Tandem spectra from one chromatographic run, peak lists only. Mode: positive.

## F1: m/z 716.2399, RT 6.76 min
    m/z 55.0562 (135)
    m/z 56.0514 (126)
    m/z 67.0564 (109)
    m/z 69.0720 (106)
    m/z 79.0565 (94)
    m/z 83.0882 (83)
    m/z 109.0318 (158)
    m/z 119.0891 (119)
    m/z 165.0228 (125)
    m/z 169.0549 (139)
    m/z 179.0393 (313)
    m/z 197.0509 (188)
    m/z 252.2756 (122)
    m/z 253.2789 (89)
    m/z 282.2876 (999)
    m/z 283.2911 (859)
    m/z 284.2944 (96)
    m/z 300.2989 (127)
    m/z 301.3021 (186)
    m/z 501.1344 (82)
    m/z 639.1863 (286)
    m/z 699.2076 (173)

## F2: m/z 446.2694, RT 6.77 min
    m/z 55.0562 (23)
    m/z 69.0356 (60)
    m/z 79.0567 (23)
    m/z 85.0310 (27)
    m/z 91.0572 (55)
    m/z 107.0887 (183)
    m/z 111.0474 (24)
    m/z 119.0892 (999)
    m/z 135.0847 (270)
    m/z 149.1007 (57)
    m/z 281.1462 (35)
    m/z 415.2256 (54)

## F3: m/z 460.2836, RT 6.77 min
    m/z 69.0356 (45)
    m/z 83.0517 (21)
    m/z 91.0571 (34)
    m/z 107.0888 (127)
    m/z 119.0892 (999)
    m/z 135.0846 (203)
    m/z 281.1474 (37)
    m/z 415.2240 (73)

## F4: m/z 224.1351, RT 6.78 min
    m/z 56.9441 (57)
    m/z 58.0671 (154)
    m/z 60.0828 (81)
    m/z 72.9392 (48)
    m/z 79.0566 (244)
    m/z 91.0569 (203)
    m/z 93.0727 (722)
    m/z 95.0521 (70)
    m/z 97.9715 (75)
    m/z 103.0575 (30)
    m/z 105.0479 (49)
    m/z 113.9672 (304)
    m/z 119.0527 (68)
    m/z 121.0685 (277)
    m/z 131.9782 (54)
    m/z 141.9630 (167)
    m/z 155.9792 (51)
    m/z 159.9742 (165)
    m/z 165.0597 (378)
    m/z 177.9615 (40)
    m/z 200.9784 (73)
    m/z 224.1348 (999)

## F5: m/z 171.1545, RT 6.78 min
    m/z 55.0562 (236)
    m/z 65.9285 (27)
    m/z 72.0466 (999)
    m/z 78.0241 (27)
    m/z 83.0880 (272)
    m/z 89.0736 (917)
    m/z 127.8587 (31)
    m/z 171.1544 (929)

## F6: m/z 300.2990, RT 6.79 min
    m/z 55.0562 (88)
    m/z 56.0515 (118)
    m/z 57.0719 (69)
    m/z 60.0464 (28)
    m/z 67.0564 (82)
    m/z 69.0720 (69)
    m/z 71.0877 (22)
    m/z 79.0567 (45)
    m/z 81.0722 (73)
    m/z 82.0676 (43)
    m/z 83.0880 (65)
    m/z 93.0727 (28)
    m/z 95.0884 (68)
    m/z 96.0836 (28)
    m/z 97.1042 (21)
    m/z 109.1047 (30)
    m/z 252.2758 (100)
    m/z 264.2765 (77)
    m/z 282.2877 (999)

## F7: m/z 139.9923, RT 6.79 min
    m/z 57.9369 (368)
    m/z 58.0672 (269)
    m/z 65.9986 (48)
    m/z 83.0629 (91)
    m/z 116.9755 (999)

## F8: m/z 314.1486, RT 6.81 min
    m/z 184.1180 (64)
    m/z 212.1134 (145)
    m/z 268.1048 (999)
    m/z 286.1161 (107)

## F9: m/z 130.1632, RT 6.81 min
    m/z 57.0719 (69)
    m/z 72.0829 (15)
    m/z 74.0259 (59)
    m/z 74.0987 (103)
    m/z 78.0010 (100)
    m/z 84.0831 (27)
    m/z 85.0673 (14)
    m/z 86.0091 (16)
    m/z 86.0991 (24)
    m/z 87.0067 (351)
    m/z 88.1148 (435)
    m/z 96.0121 (21)
    m/z 111.9263 (15)
    m/z 113.9673 (81)
    m/z 117.1479 (16)
    m/z 130.1631 (999)

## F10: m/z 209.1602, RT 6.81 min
    m/z 55.0562 (15)
    m/z 57.0718 (184)
    m/z 68.9992 (25)
    m/z 69.0355 (6)
    m/z 69.0720 (23)
    m/z 83.0518 (15)
    m/z 83.0879 (18)
    m/z 93.0728 (12)
    m/z 97.0313 (7)
    m/z 97.0676 (5)
    m/z 107.0887 (14)
    m/z 109.0682 (6)
    m/z 111.0840 (16)
    m/z 121.1047 (6)
    m/z 125.0638 (13)
    m/z 125.1000 (42)
    m/z 135.0844 (16)
    m/z 153.0956 (108)
    m/z 167.1117 (10)
    m/z 181.1644 (11)
    m/z 209.1599 (999)

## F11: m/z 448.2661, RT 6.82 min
    m/z 55.0562 (152)
    m/z 67.0564 (582)
    m/z 76.0239 (220)
    m/z 79.0566 (699)
    m/z 81.0724 (449)
    m/z 91.0570 (911)
    m/z 93.0727 (471)
    m/z 95.0884 (381)
    m/z 105.0730 (493)
    m/z 107.0888 (215)
    m/z 117.0734 (516)
    m/z 119.0891 (322)
    m/z 122.0307 (999)
    m/z 129.0737 (418)
    m/z 131.0896 (536)
    m/z 133.0689 (150)
    m/z 133.1054 (175)
    m/z 141.0742 (158)
    m/z 143.0900 (290)
    m/z 145.1056 (270)
    m/z 157.1064 (176)
    m/z 159.1217 (170)

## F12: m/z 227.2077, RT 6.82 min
    m/z 55.0562 (231)
    m/z 57.0719 (217)
    m/z 67.0564 (266)
    m/z 69.0720 (979)
    m/z 81.0723 (381)
    m/z 83.0881 (441)
    m/z 93.0724 (261)
    m/z 95.0884 (981)
    m/z 100.9700 (227)
    m/z 107.0889 (399)
    m/z 109.1045 (999)
    m/z 115.9578 (151)
    m/z 119.9789 (256)
    m/z 121.1049 (559)
    m/z 123.1205 (375)
    m/z 135.1207 (320)
    m/z 149.1371 (352)
    m/z 151.1527 (720)
    m/z 162.9729 (169)
    m/z 163.9697 (175)
    m/z 191.1850 (605)
    m/z 209.1600 (306)

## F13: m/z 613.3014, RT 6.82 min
    m/z 81.0723 (105)
    m/z 95.0884 (93)
    m/z 119.0894 (105)
    m/z 126.0258 (734)
    m/z 133.1052 (93)
    m/z 157.1061 (104)
    m/z 159.1214 (166)
    m/z 183.1223 (95)
    m/z 185.1380 (98)
    m/z 199.1544 (150)
    m/z 208.0701 (134)
    m/z 209.1386 (250)
    m/z 211.1548 (85)
    m/z 213.1699 (87)
    m/z 227.1501 (136)
    m/z 227.1868 (94)
    m/z 319.2512 (212)
    m/z 337.2622 (390)
    m/z 462.2811 (999)
    m/z 480.2919 (632)
    m/z 498.3030 (541)
    m/z 516.3148 (230)

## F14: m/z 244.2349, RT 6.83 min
    m/z 55.0563 (126)
    m/z 57.0720 (126)
    m/z 67.0564 (79)
    m/z 69.0721 (556)
    m/z 81.0723 (185)
    m/z 83.0879 (266)
    m/z 85.0673 (119)
    m/z 93.0728 (93)
    m/z 95.0884 (699)
    m/z 97.1043 (102)
    m/z 99.0835 (104)
    m/z 107.0887 (264)
    m/z 109.1046 (824)
    m/z 121.1051 (438)
    m/z 123.1206 (307)
    m/z 127.1152 (88)
    m/z 135.1211 (299)
    m/z 149.1371 (310)
    m/z 151.1525 (514)
    m/z 191.1853 (949)
    m/z 226.1868 (126)
    m/z 227.2076 (999)

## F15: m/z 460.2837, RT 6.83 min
    m/z 69.0357 (53)
    m/z 85.0310 (26)
    m/z 91.0568 (34)
    m/z 107.0889 (145)
    m/z 111.0474 (22)
    m/z 119.0893 (999)
    m/z 133.0687 (21)
    m/z 135.0847 (230)
    m/z 281.1468 (39)
    m/z 415.2238 (58)

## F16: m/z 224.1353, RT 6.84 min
    m/z 56.9441 (42)
    m/z 58.0671 (147)
    m/z 60.0828 (105)
    m/z 72.9392 (47)
    m/z 77.0408 (25)
    m/z 79.0567 (209)
    m/z 91.0569 (178)
    m/z 93.0727 (674)
    m/z 95.0520 (34)
    m/z 97.9717 (76)
    m/z 105.0482 (41)
    m/z 113.9671 (259)
    m/z 119.0528 (85)
    m/z 121.0686 (244)
    m/z 131.9782 (60)
    m/z 141.9632 (131)
    m/z 155.9794 (51)
    m/z 159.9743 (160)
    m/z 165.0597 (401)
    m/z 177.9617 (34)
    m/z 200.9787 (54)
    m/z 224.1349 (999)

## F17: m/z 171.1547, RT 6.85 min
    m/z 52.0812 (26)
    m/z 55.0562 (210)
    m/z 72.0466 (974)
    m/z 83.0880 (281)
    m/z 89.0737 (893)
    m/z 111.0841 (33)
    m/z 171.1544 (999)

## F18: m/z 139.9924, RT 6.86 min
    m/z 57.9368 (300)
    m/z 58.0672 (271)
    m/z 69.0719 (50)
    m/z 70.0672 (56)
    m/z 83.0629 (122)
    m/z 98.9646 (52)
    m/z 116.9755 (999)

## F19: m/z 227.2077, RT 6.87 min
    m/z 55.0562 (184)
    m/z 57.0719 (148)
    m/z 67.0564 (201)
    m/z 69.0721 (892)
    m/z 81.0724 (282)
    m/z 83.0881 (302)
    m/z 85.0674 (204)
    m/z 93.0727 (148)
    m/z 95.0885 (895)
    m/z 97.1042 (92)
    m/z 99.0834 (109)
    m/z 107.0888 (339)
    m/z 109.1046 (999)
    m/z 111.1201 (81)
    m/z 121.1049 (446)
    m/z 123.1206 (343)
    m/z 135.1210 (343)
    m/z 149.1370 (395)
    m/z 151.1528 (676)
    m/z 191.1853 (634)
    m/z 209.1602 (75)
    m/z 227.2071 (139)

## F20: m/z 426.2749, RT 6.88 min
    m/z 55.0561 (28)
    m/z 57.0354 (70)
    m/z 57.0719 (235)
    m/z 67.0564 (44)
    m/z 69.0720 (55)
    m/z 71.0878 (165)
    m/z 81.0723 (62)
    m/z 83.0880 (27)
    m/z 85.1040 (72)
    m/z 95.0884 (148)
    m/z 109.1047 (61)
    m/z 111.1206 (26)
    m/z 123.1206 (23)
    m/z 211.2109 (29)
    m/z 229.2224 (25)
    m/z 254.2542 (28)
    m/z 285.2511 (999)

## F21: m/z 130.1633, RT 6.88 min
    m/z 53.0040 (13)
    m/z 57.0719 (90)
    m/z 72.9392 (14)
    m/z 74.0259 (50)
    m/z 74.0987 (111)
    m/z 78.0011 (71)
    m/z 84.0833 (34)
    m/z 86.0089 (18)
    m/z 86.0991 (20)
    m/z 87.0067 (357)
    m/z 88.1148 (480)
    m/z 96.0119 (27)
    m/z 97.0892 (13)
    m/z 113.9672 (58)
    m/z 130.1631 (999)

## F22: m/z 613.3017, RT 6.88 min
    m/z 81.0724 (101)
    m/z 105.0732 (88)
    m/z 107.0887 (92)
    m/z 119.0891 (96)
    m/z 126.0259 (696)
    m/z 133.1053 (84)
    m/z 145.1054 (115)
    m/z 157.1060 (125)
    m/z 159.1216 (155)
    m/z 185.1383 (118)
    m/z 199.1544 (135)
    m/z 208.0700 (90)
    m/z 209.1390 (208)
    m/z 213.1705 (106)
    m/z 227.1501 (151)
    m/z 227.1862 (87)
    m/z 319.2513 (206)
    m/z 337.2617 (356)
    m/z 462.2811 (999)
    m/z 480.2920 (549)
    m/z 498.3039 (395)
    m/z 516.3151 (175)

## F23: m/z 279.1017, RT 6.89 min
    m/z 67.0564 (20)
    m/z 76.9924 (17)
    m/z 77.0411 (18)
    m/z 81.0724 (30)
    m/z 91.0568 (26)
    m/z 92.0524 (47)
    m/z 95.0882 (34)
    m/z 100.0448 (17)
    m/z 105.0729 (32)
    m/z 107.0889 (23)
    m/z 108.0477 (49)
    m/z 117.0730 (26)
    m/z 121.0321 (30)
    m/z 124.0909 (98)
    m/z 149.0279 (379)
    m/z 156.0162 (48)
    m/z 173.0568 (43)
    m/z 201.0526 (292)
    m/z 204.0501 (86)
    m/z 219.0636 (373)
    m/z 279.1014 (999)

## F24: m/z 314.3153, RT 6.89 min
    m/z 55.0562 (47)
    m/z 56.0514 (63)
    m/z 57.0718 (33)
    m/z 67.0564 (39)
    m/z 69.0720 (36)
    m/z 79.0567 (22)
    m/z 81.0723 (46)
    m/z 95.0885 (38)
    m/z 184.1175 (88)
    m/z 212.1138 (114)
    m/z 266.2917 (44)
    m/z 268.1049 (999)
    m/z 269.1077 (47)
    m/z 278.2915 (35)
    m/z 286.1161 (115)
    m/z 296.3037 (418)

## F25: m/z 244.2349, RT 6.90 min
    m/z 55.0563 (76)
    m/z 57.0719 (65)
    m/z 67.0565 (94)
    m/z 69.0721 (402)
    m/z 71.0879 (77)
    m/z 81.0723 (188)
    m/z 83.0879 (263)
    m/z 85.0673 (85)
    m/z 93.0726 (74)
    m/z 95.0884 (607)
    m/z 107.0887 (163)
    m/z 109.1047 (543)
    m/z 121.1049 (307)
    m/z 123.1206 (217)
    m/z 125.0997 (66)
    m/z 127.1159 (86)
    m/z 135.1214 (247)
    m/z 139.1168 (78)
    m/z 149.1371 (162)
    m/z 151.1528 (482)
    m/z 191.1852 (759)
    m/z 227.2071 (999)

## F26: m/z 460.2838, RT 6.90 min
    m/z 55.9013 (23)
    m/z 69.0357 (56)
    m/z 80.0703 (22)
    m/z 81.0722 (34)
    m/z 91.0569 (44)
    m/z 95.0883 (39)
    m/z 98.0494 (30)
    m/z 107.0891 (177)
    m/z 109.1045 (35)
    m/z 117.0735 (24)
    m/z 119.0893 (999)
    m/z 121.0558 (26)
    m/z 135.0846 (261)
    m/z 149.1004 (37)
    m/z 155.9988 (24)
    m/z 165.0966 (59)
    m/z 179.0766 (29)
    m/z 268.1331 (27)
    m/z 320.8035 (25)
    m/z 331.7363 (27)
    m/z 415.2227 (55)
    m/z 443.2126 (27)

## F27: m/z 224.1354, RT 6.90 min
    m/z 56.9442 (65)
    m/z 58.0671 (152)
    m/z 60.0828 (80)
    m/z 72.9393 (64)
    m/z 79.0566 (248)
    m/z 91.0570 (191)
    m/z 93.0727 (734)
    m/z 95.0519 (38)
    m/z 97.9720 (70)
    m/z 105.0478 (44)
    m/z 106.0682 (56)
    m/z 113.9672 (307)
    m/z 119.0531 (69)
    m/z 121.0685 (250)
    m/z 131.9783 (56)
    m/z 141.9630 (205)
    m/z 155.9794 (80)
    m/z 159.9741 (240)
    m/z 165.0598 (401)
    m/z 177.9617 (34)
    m/z 200.9791 (62)
    m/z 224.1349 (999)

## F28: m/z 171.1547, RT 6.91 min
    m/z 55.0561 (185)
    m/z 58.8889 (23)
    m/z 72.0466 (959)
    m/z 83.0881 (323)
    m/z 89.0736 (999)
    m/z 171.1544 (991)

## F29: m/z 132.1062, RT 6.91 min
    m/z 69.0720 (49)
    m/z 79.0014 (33)
    m/z 86.0990 (999)
    m/z 88.0069 (487)
    m/z 89.0047 (284)
    m/z 97.0124 (213)
    m/z 98.0102 (108)
    m/z 115.9673 (88)
    m/z 116.9755 (21)
    m/z 117.9631 (40)
    m/z 132.1060 (34)

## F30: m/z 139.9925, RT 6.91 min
    m/z 57.9368 (284)
    m/z 58.0671 (260)
    m/z 83.0627 (106)
    m/z 98.9647 (59)
    m/z 116.9754 (999)

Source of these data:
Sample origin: Mus musculus
MS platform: Q Exactive
Dataset: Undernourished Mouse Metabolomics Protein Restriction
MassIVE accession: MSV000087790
